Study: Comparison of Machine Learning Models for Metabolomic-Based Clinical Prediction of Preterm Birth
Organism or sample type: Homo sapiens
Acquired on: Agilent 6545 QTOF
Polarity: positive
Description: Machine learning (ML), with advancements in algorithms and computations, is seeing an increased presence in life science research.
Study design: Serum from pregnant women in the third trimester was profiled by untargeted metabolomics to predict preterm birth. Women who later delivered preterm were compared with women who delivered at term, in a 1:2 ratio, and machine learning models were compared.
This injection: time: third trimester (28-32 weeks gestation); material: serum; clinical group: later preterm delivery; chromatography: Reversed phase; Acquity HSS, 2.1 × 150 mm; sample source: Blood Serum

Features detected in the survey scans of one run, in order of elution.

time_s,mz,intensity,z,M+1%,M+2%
477,302.999,1.2e3,-,-,-
477,459.068,5.8e2,-,-,-
477,198.973,5.4e2,-,-,-
477,171.027,5.2e2,-,-,-
477,147.011,4.7e2,-,-,-
477,95.049,4.6e2,-,-,-
477,178.014,2.1e3,2,23,-
477,158.519,1.9e3,2,20,-
477,150.016,8.3e2,-,-,-
477,591.370,5.6e2,-,-,-
477,175.024,4.9e2,-,-,-
477,150.513,4.6e2,-,-,-
477,238.020,1.4e3,2,34,-
477,258.534,1.4e3,2,27,-
477,236.073,6.3e2,-,-,-
477,180.012,5.8e2,-,-,-
477,360.243,4.4e2,-,-,-
478,179.014,1.0e3,-,-,-
478,321.166,8.3e2,-,-,-
478,138.006,6.9e2,-,-,-
478,367.211,8.7e2,-,-,-
478,292.188,6.1e2,-,-,-
478,547.344,5.8e2,-,-,-
478,469.789,5.7e2,-,-,-
479,302.268,4.7e2,-,-,-
479,212.088,4.5e2,-,-,-
479,135.945,7.2e2,-,-,-
480,385.220,1.1e3,-,-,-
480,425.260,7.2e2,-,-,-
480,172.169,1.9e3,-,-,-
480,379.208,7.1e2,-,-,-
480,273.145,4.4e2,-,-,-
480,277.141,1.5e3,-,-,-
481,84.959,2.1e3,-,-,-
481,107.950,1.2e3,-,-,-
481,577.354,8.0e2,1,35,-
481,261.145,4.5e2,-,-,-
482,385.137,7.7e2,-,-,-
482,665.406,4.6e2,-,-,-
482,82.022,4.5e2,-,-,-
482,621.380,6.2e2,-,-,-
483,102.970,1.8e3,-,-,-
483,247.130,1.1e3,-,-,-
483,119.960,6.1e2,-,-,-
483,397.183,5.8e2,-,-,-
483,249.146,2.0e3,-,-,-
483,222.154,4.7e2,-,-,-
483,130.966,1.6e3,-,-,-
484,158.962,2.7e3,-,-,-
484,225.148,7.0e2,-,-,-
484,533.328,1.0e3,-,-,-
484,223.130,7.5e2,-,-,-
484,78.998,7.0e2,-,-,-
484,275.161,4.4e2,-,-,-
484,323.182,7.1e2,-,-,-
484,209.153,5.8e2,-,-,-
485,261.109,6.1e2,-,-,-
486,489.302,1.1e3,-,-,-
486,125.986,1.0e3,-,-,-
486,321.145,5.2e2,-,-,-
486,431.275,4.5e2,-,-,-
486,353.193,2.7e3,1,14,-
486,373.273,7.7e2,-,-,-
486,355.262,5.8e2,-,-,-
487,221.151,2.4e3,-,-,-
487,307.187,2.4e3,-,-,-
487,325.161,1.5e3,-,-,-
487,88.509,4.3e2,-,-,-
487,212.088,7.2e2,-,-,-
487,178.123,4.4e2,-,-,-
487,385.221,1.6e3,1,23,-
487,447.195,1.5e3,1,22,-
488,420.258,1.2e3,1,22,-
488,402.249,5.4e2,-,-,-
488,435.233,4.4e2,-,-,-
488,255.156,3.2e3,1,9,-
488,257.174,1.8e3,-,-,-
488,441.179,1.3e3,-,-,-
488,445.276,1.2e3,-,-,-
488,265.104,7.3e2,-,-,-
488,456.143,4.6e2,-,-,-
489,457.149,4.7e2,-,-,-
489,417.245,5.3e2,-,-,-
490,266.174,1.8e3,-,-,-
490,401.250,9.6e2,-,-,-
490,265.141,4.9e2,-,-,-
491,397.219,7.1e2,-,-,-
491,373.219,5.2e2,-,-,-
491,299.182,1.6e3,-,-,-
491,305.172,5.1e2,-,-,-
492,128.951,7.4e2,-,-,-
492,414.299,1.1e3,1,29,-
492,257.070,8.2e2,-,-,-
492,432.309,8.0e2,-,-,-
492,244.637,7.1e2,-,-,-
492,305.208,5.9e2,-,-,-
492,265.147,5.8e2,-,-,-
492,70.012,2.7e3,-,-,-
492,472.302,2.4e3,1,25,-
492,450.320,1.2e3,1,31,-
493,323.145,4.4e2,-,-,-
493,606.382,1.1e3,-,-,-
493,179.143,6.0e2,-,-,-
493,299.146,7.1e2,-,-,-
493,586.861,4.6e2,-,-,-
493,558.419,4.4e2,-,-,-
494,240.120,3.4e3,-,-,-
494,302.305,2.2e3,1,21,-
494,219.135,1.2e3,-,-,-
494,357.224,6.6e2,-,-,-
494,481.240,8.1e2,-,-,-
494,608.374,5.8e2,-,-,-
494,607.396,4.8e2,-,-,-
495,155.570,3.3e3,2,19,-
495,213.148,2.2e3,1,17,-
495,153.127,8.6e2,-,-,-
495,176.142,5.7e2,-,-,-
495,135.117,5.7e2,-,-,-
495,135.056,5.0e2,-,-,-
495,231.158,2.2e3,1,19,-
495,269.105,1.2e3,-,-,-
495,185.154,4.3e2,-,-,-
495,425.135,9.7e2,-,-,-
496,564.347,7.8e2,-,-,-
496,404.206,7.6e2,-,-,-
496,316.188,5.8e2,-,-,-
496,258.279,4.4e2,-,-,-
496,387.178,1.2e3,-,-,-
497,586.360,6.8e2,-,-,-
497,343.208,6.5e2,-,-,-
497,291.206,6.0e2,-,-,-
497,89.939,4.6e2,-,-,-
497,269.208,4.9e2,-,-,-
497,396.239,4.5e2,-,-,-
497,542.334,8.5e2,-,-,-
498,356.127,5.9e2,-,-,-
498,693.416,5.9e2,-,-,-
498,759.426,5.2e2,-,-,-
498,347.180,2.6e3,1,20,-
498,341.163,1.7e3,-,-,-
498,171.085,1.4e3,-,-,-
498,335.182,9.3e2,-,-,-
498,357.134,4.5e2,-,-,-
498,365.192,4.4e2,-,-,-
498,374.226,4.4e2,-,-,-
499,542.835,4.9e2,-,-,-
499,520.822,4.6e2,-,-,-
500,681.436,5.6e2,-,-,-
500,253.177,8.7e2,-,-,-
500,564.848,4.9e2,-,-,-
500,520.321,8.2e2,-,-,-
500,280.189,7.6e2,-,-,-
500,126.075,5.6e2,-,-,-
501,498.308,7.5e2,2,58,-
501,305.208,5.0e2,-,-,-
501,313.234,4.8e2,-,-,-
502,254.120,2.9e3,1,19,-
502,259.130,9.0e2,-,-,-
502,412.320,6.4e2,-,-,-
502,453.178,1.5e3,-,-,-
502,459.195,8.1e2,-,-,-
503,224.604,2.9e3,2,23,-
503,476.185,1.3e3,-,-,-
503,279.193,1.3e3,-,-,-
503,311.145,1.2e3,-,-,-
503,255.156,7.6e2,-,-,-
503,693.422,5.1e2,-,-,-
503,449.166,4.7e2,-,-,-
503,414.286,1.7e3,1,29,-
503,221.117,1.2e3,-,-,-
503,388.200,1.1e3,2,40,-
503,233.590,9.2e2,-,-,-
503,637.411,8.7e2,-,-,-
503,175.111,6.9e2,-,-,-
503,476.294,6.8e2,-,-,-
503,342.176,4.6e2,-,-,-
503,232.590,7.8e2,-,-,-
503,203.107,5.4e2,-,-,-
504,275.161,1.3e3,-,-,-
504,339.153,1.3e3,-,-,-
504,262.144,1.1e3,-,-,-
504,472.302,9.7e2,1,33,-
504,178.581,1.2e3,-,-,-
504,208.099,4.4e2,-,-,-
504,476.796,4.4e2,-,-,-
504,367.172,1.3e3,-,-,-
504,593.385,1.2e3,-,-,-
504,450.320,1.2e3,1,36,-
505,269.172,1.2e3,-,-,-
505,172.052,7.6e2,-,-,-
505,315.134,7.0e2,-,-,-
505,151.538,3.1e3,2,22,-
505,467.166,1.4e3,1,27,-
505,307.048,1.2e3,-,-,-
505,233.153,6.9e2,-,-,-
505,199.093,5.5e2,-,-,-
505,121.029,4.6e2,-,-,-
505,549.359,1.9e3,-,-,-
505,325.161,1.3e3,-,-,-
505,309.166,4.5e2,-,-,-
